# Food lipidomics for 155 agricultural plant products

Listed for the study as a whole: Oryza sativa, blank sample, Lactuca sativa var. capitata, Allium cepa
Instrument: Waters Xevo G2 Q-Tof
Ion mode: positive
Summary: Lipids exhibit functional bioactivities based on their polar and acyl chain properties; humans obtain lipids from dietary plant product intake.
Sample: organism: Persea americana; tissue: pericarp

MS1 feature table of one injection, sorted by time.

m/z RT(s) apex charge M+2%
666.4952 197 2.3e3 - -
188.9601 197 1.6e3 - -
809.5446 197 1.6e3 - -
788.5410 197 8.6e2 - -
301.2494 197 7.3e2 - -
408.3551 197 4.6e2 - -
451.3582 197 9.9e2 - -
754.5105 197 9.0e2 1 -
519.4045 197 7.8e2 1 -
379.2873 197 5.6e2 - -
497.4174 198 2.4e3 - -
784.5460 198 1.3e3 1 -
181.1235 198 7.6e2 - -
486.4137 198 5.7e2 - -
856.5157 198 2.4e3 1 23
774.5593 198 1.4e3 1 -
407.3515 198 1.3e3 - -
452.3687 198 4.4e2 - -
877.4892 199 7.6e2 - -
406.3101 199 5.1e2 - -
790.5575 200 1.2e3 1 -
312.3260 200 1.1e3 - -
569.4260 200 6.1e2 - -
102.0947 200 5.9e2 - -
855.5045 200 4.4e2 - -
171.1495 200 1.1e3 - -
539.3781 200 9.3e2 - -
447.3442 201 8.6e2 - -
425.7981 202 1.2e3 2 -
114.0924 202 1.2e3 - -
495.3951 202 7.7e2 - -
301.2567 202 5.9e2 - -
395.3674 202 2.2e3 - -
411.3425 202 1.2e3 - -
405.2929 202 9.1e2 - -
142.9400 202 5.6e2 - -
773.5566 203 1.7e3 - -
598.4184 203 1.7e3 - -
423.3402 203 7.3e2 - -
512.4354 203 5.8e2 - -
199.1722 203 5.4e2 - -
651.5001 204 8.4e2 - -
301.2465 204 8.2e2 - -
421.3672 204 1.3e3 - -
650.4981 204 1.2e3 - -
738.5087 204 1.1e3 - -
974.6564 204 6.8e2 - -
770.5362 206 7.3e2 - -
405.3049 206 7.2e2 - -
447.3747 206 4.6e2 - -
640.5128 207 9.2e2 - -
321.2753 207 8.6e2 - -
616.4917 207 5.8e2 - -
826.5998 207 5.2e2 - -
756.5185 208 2.4e3 1 -
398.3193 208 1.5e3 - -
127.1503 208 8.8e2 - -
465.3502 208 8.7e2 - -
587.4648 208 7.6e2 - -
640.5245 208 5.9e2 - -
422.3748 208 5.7e2 - -
954.5798 208 5.7e2 - -
774.5513 210 1.4e3 - -
479.3891 210 6.9e2 - -
464.3808 210 6.1e2 - -
441.2990 211 2.1e3 - -
171.1474 211 1.3e3 - -
464.3714 211 8.5e2 - -
121.1226 213 6.5e2 - -
411.3805 213 5.9e2 - -
427.3593 214 2.4e3 - -
478.3746 214 1.7e3 - -
553.4225 214 1.4e3 - -
785.5358 214 6.3e2 - -
775.5485 216 1.4e3 - -
203.1809 216 1.4e3 - -
221.1942 216 1.1e3 - -
293.1773 216 5.5e2 - -
728.5199 218 2.0e3 - -
713.5419 218 1.7e3 - -
668.5370 218 7.4e2 - -
642.5181 218 5.9e2 - -
715.5443 218 4.5e2 - -
477.3913 220 2.5e3 - -
533.4079 220 1.6e3 - -
514.4514 220 1.4e3 - -
488.3946 220 1.3e3 - -
417.3726 220 7.2e2 - -
485.3577 222 2.4e3 - -
647.5004 222 1.6e3 - -
709.5796 222 1.1e3 - -
463.3775 222 7.9e2 - -
746.5531 222 6.9e2 - -
450.3527 222 6.1e2 - -
384.3425 222 5.8e2 - -
789.5950 222 5.4e2 - -
567.4097 223 1.2e3 - -
718.5403 223 5.2e2 - -
790.5478 224 1.4e3 - -
235.1728 224 9.7e2 - -
317.2470 224 8.4e2 - -
622.5006 224 6.4e2 - -
751.5723 226 1.8e3 - -
303.2683 226 1.5e3 - -
489.4010 226 1.3e3 - -
445.3598 226 1.1e3 - -
129.1048 226 7.9e2 - -
425.7974 226 7.5e2 - -
421.3771 226 5.5e2 - -
449.3398 226 5.3e2 - -
791.5365 226 5.2e2 - -
624.5245 227 1.3e3 - -
650.5314 227 1.3e3 - -
791.5717 227 6.4e2 - -
753.6042 227 5.3e2 - -
848.5640 227 4.4e2 - -
717.5536 231 1.1e3 - -
777.5559 231 8.5e2 - -
149.9331 233 1.6e3 - -
448.3624 233 7.1e2 - -
431.3834 235 2.1e3 - -
766.5423 235 2.1e3 - -
116.1090 235 4.6e2 - -
625.5055 235 4.3e2 - -
866.5785 237 5.6e2 - -
617.5066 239 1.4e3 - -
409.4037 241 1.3e3 - -
121.1258 241 9.9e2 - -
617.5184 241 7.0e2 - -
625.5268 243 2.5e3 - -
880.5927 245 2.1e3 - -
811.6045 245 1.6e3 - -
809.5833 245 1.3e3 - -
763.5211 245 7.6e2 - -
593.5023 245 6.8e2 - -
609.5010 245 6.0e2 - -
947.6660 247 1.6e3 - -
799.5515 247 8.0e2 - -
691.5255 249 1.5e3 - -
850.5996 249 1.5e3 - -
428.3763 249 1.1e3 - -
691.4975 251 2.1e3 - -
936.6373 251 1.6e3 - -
171.1524 251 6.2e2 - -
425.7944 251 6.1e2 - -
792.5788 253 6.6e2 - -
843.6374 254 2.3e3 - -
808.5623 254 2.1e3 - -
902.6681 254 6.3e2 - -
826.5965 254 4.5e2 - -
575.4951 256 1.1e3 - -
776.5302 256 7.6e2 - -
748.5690 256 6.1e2 - -
781.5664 258 1.2e3 - -
800.6693 258 1.1e3 - -
811.6047 258 1.1e3 - -
199.1738 258 7.9e2 - -
852.6059 258 5.3e2 - -
810.6155 260 1.7e3 - -
556.5299 260 1.5e3 - -
149.9295 260 1.4e3 - -
779.5692 260 9.7e2 - -
691.5122 264 1.5e3 - -
733.5526 264 8.5e2 - -
816.6432 264 7.5e2 - -
279.1624 264 6.0e2 - -
692.5143 266 1.1e3 - -
688.4914 266 1.1e3 - -
427.3821 266 1.0e3 - -
393.2812 266 4.6e2 - -
730.5375 268 2.3e3 - -
629.5520 268 1.8e3 - -
778.5493 268 1.0e3 - -
171.1482 268 7.4e2 - -
409.3900 268 7.1e2 - -
732.5353 268 5.4e2 - -
810.5962 270 1.3e3 - -
628.5381 270 1.0e3 - -
846.6718 270 7.4e2 - -
156.1174 270 6.5e2 - -
794.6009 270 6.0e2 - -
817.6599 273 4.5e2 - -
906.5297 275 2.7e3 - -
885.5472 275 2.6e3 1 50
929.5195 275 1.2e3 - -
619.5292 275 9.0e2 - -
392.2900 276 1.3e3 - -
774.5972 277 2.4e3 - -
766.5328 277 1.6e3 - -
433.3181 277 4.7e2 - -
147.9317 279 2.1e3 - -
653.4573 279 2.0e3 1 -
748.6174 279 7.0e2 - -
190.9580 280 1.3e3 - -
690.5200 280 1.0e3 - -
688.5173 280 7.5e2 - -
714.4947 280 5.0e2 - -
467.3487 280 5.0e2 - -
587.4679 281 2.5e3 - -
595.5188 281 9.1e2 - -
782.5601 281 8.2e2 - -
623.5431 281 6.5e2 - -
603.4461 281 6.4e2 - -
484.4598 281 4.3e2 - -
596.5184 282 9.4e2 - -
688.5702 282 7.6e2 - -
824.6206 283 2.6e3 1 23
541.5413 283 2.1e3 - -
399.3459 283 1.7e3 - -
467.4758 283 1.2e3 - -
799.6461 283 8.4e2 - -
322.2814 283 7.1e2 - -
798.6535 283 5.0e2 - -
764.6516 283 1.0e3 - -
562.5245 283 5.2e2 - -
445.3625 284 1.5e3 - -
620.5282 284 8.5e2 - -
433.4075 284 6.7e2 - -
149.9319 284 1.9e3 - -
190.9540 284 1.5e3 - -
420.3117 284 1.5e3 - -
745.5828 284 8.4e2 - -
467.3637 284 6.3e2 - -
584.5097 284 6.3e2 - -
621.5330 284 5.7e2 - -
765.6406 284 5.6e2 - -
484.5094 284 5.0e2 - -
568.4145 284 4.6e2 - -
322.2767 284 1.2e3 - -
690.5051 284 1.1e3 - -
118.0858 284 1.0e3 - -
672.5275 284 8.6e2 - -
547.4624 284 8.3e2 - -
688.4951 284 5.7e2 - -
142.9408 284 5.1e2 - -
842.5926 285 1.2e3 - -
427.3819 285 1.2e3 - -
547.4764 285 9.9e2 - -
279.1591 285 6.5e2 - -
765.6293 285 6.3e2 - -
111.0918 285 5.3e2 - -
638.2650 285 5.3e2 - -
570.4537 285 5.0e2 - -
812.6222 285 1.5e3 - -
399.3376 285 1.1e3 - -
171.1495 285 8.3e2 - -
596.5291 285 5.9e2 - -
413.2636 285 5.4e2 - -
226.1841 285 4.8e2 - -
716.5469 285 4.7e2 - -
399.3518 286 1.5e3 - -
780.5559 286 1.1e3 - -
468.4823 286 8.2e2 - -
776.5959 286 6.3e2 - -
764.6094 286 5.3e2 - -
595.5869 286 1.6e3 - -
427.3759 286 1.2e3 - -
718.5265 286 7.6e2 - -
568.4324 286 5.4e2 - -
616.5300 286 5.3e2 - -
779.5645 287 1.6e3 - -
678.5648 287 1.5e3 - -
615.4847 287 1.4e3 - -
311.2603 287 1.1e3 - -
623.5273 287 9.8e2 - -
686.5537 287 9.4e2 - -
569.4292 287 7.6e2 - -
756.5585 287 6.4e2 - -
337.2723 287 5.1e2 - -
661.5404 287 4.9e2 - -
573.4823 288 1.5e3 - -
909.5274 288 1.4e3 1 -
724.6144 288 1.1e3 - -
431.3823 288 9.1e2 - -
624.5517 288 7.7e2 - -
699.3940 288 7.1e2 - -
593.5291 288 6.4e2 - -
715.5144 288 4.9e2 - -
279.1545 288 4.9e2 - -
573.4906 289 1.8e3 - -
664.5417 289 8.9e2 - -
118.0903 289 7.5e2 - -
553.3481 289 6.2e2 - -
445.3617 289 5.6e2 - -
871.6782 289 5.0e2 - -
906.5074 289 4.9e2 - -
691.5257 289 4.8e2 - -
620.5467 289 4.6e2 - -
907.5269 290 2.5e3 - -
908.5114 290 1.7e3 - -
756.5289 290 6.6e2 - -
681.5523 291 1.0e3 - -
840.6477 291 7.5e2 - -
339.2877 291 4.4e2 - -
1199.0195 292 1.4e3 - -
678.5795 292 1.3e3 - -
696.5847 292 6.8e2 - -
631.4547 292 5.7e2 - -
323.2891 292 4.5e2 - -
623.5370 294 1.8e3 - -
745.5953 294 5.0e2 - -
704.5767 295 1.4e3 - -
718.5980 295 9.8e2 - -
758.5504 295 9.6e2 - -
784.5659 295 8.9e2 1 -
725.4156 296 1.3e3 - -
690.5739 296 1.2e3 - -
750.6291 296 1.1e3 - -
723.4093 296 1.1e3 - -
619.5504 296 8.7e2 - -
759.6145 296 6.3e2 - -
655.5914 296 6.1e2 - -
822.6661 296 5.0e2 - -
662.5699 297 2.6e3 - -
747.5907 297 9.9e2 - -
482.4874 297 9.5e2 - -
654.5808 297 8.3e2 - -
719.6008 297 8.0e2 - -
748.6117 297 7.6e2 - -
558.5038 297 6.6e2 - -
322.2848 299 1.4e3 - -
449.3350 299 9.5e2 - -
844.6856 299 7.1e2 - -
600.4906 299 6.6e2 - -
761.5989 299 6.5e2 - -
748.6262 299 5.7e2 - -
151.0948 299 5.1e2 - -
596.5234 300 2.3e3 1 -
303.2673 300 1.4e3 - -
856.6137 300 9.1e2 - -
451.3462 300 8.4e2 - -
1194.8252 300 7.0e2 - -
475.4148 300 6.0e2 - -
723.5405 300 5.4e2 - -
611.1869 301 1.3e3 - -
891.5227 301 1.3e3 - -
903.5688 301 8.8e2 - -
856.5895 301 6.4e2 - -
610.1832 302 1.9e3 - -
815.6421 302 1.4e3 - -
612.1760 302 7.9e2 - -
890.5074 302 4.4e2 - -
598.5420 302 2.1e3 - -
605.4531 302 2.0e3 - -
1155.9697 302 1.4e3 - -
392.2838 302 1.2e3 - -
1068.7698 302 8.0e2 1 -
550.5019 302 7.1e2 - -
845.6211 303 1.4e3 1 -
399.3439 303 1.3e3 - -
784.5799 303 6.5e2 - -
478.3809 303 5.2e2 - -
655.5838 303 5.1e2 - -
170.1298 304 1.8e3 - -
763.5992 304 6.4e2 1 -
606.4654 304 4.9e2 - -
662.5789 305 1.5e3 - -
190.9581 305 1.3e3 - -
550.4792 305 5.7e2 - -
549.4854 305 2.0e3 - -
1181.9909 305 1.2e3 - -
758.5856 305 1.0e3 - -
640.5903 305 4.3e2 - -
909.5262 307 6.0e2 - -
128.1053 307 5.7e2 - -
787.6125 308 1.0e3 - -
726.6249 308 9.1e2 - -
922.7107 308 6.1e2 - -
425.7931 308 5.9e2 - -
760.5604 308 5.9e2 - -
680.5814 310 2.2e3 - -
694.6002 310 9.2e2 - -
666.5855 310 8.8e2 - -
682.5754 310 5.8e2 - -
116.1070 310 4.8e2 - -
170.1268 312 1.5e3 - -
728.5802 312 6.7e2 - -
808.5502 312 4.8e2 - -
692.5758 313 2.3e3 1 -
760.6096 313 1.2e3 - -
858.6161 315 2.4e3 1 -
840.6487 315 1.7e3 - -
707.5930 315 1.3e3 - -
399.3544 315 1.2e3 - -
598.5424 317 1.3e3 - -
720.6081 317 8.4e2 - -
392.2751 317 5.5e2 - -
814.6781 318 4.7e2 - -
898.5385 321 1.5e3 - -
908.5281 321 1.3e3 - -
279.1582 321 7.4e2 - -
873.5954 321 6.6e2 - -
692.5166 321 5.8e2 - -
602.5099 321 5.6e2 - -
714.4932 321 5.2e2 - -
814.6412 321 4.9e2 - -
907.5119 322 1.8e3 - -
1019.7553 322 1.4e3 - -
846.6141 322 6.8e2 - -
747.6190 322 5.1e2 - -
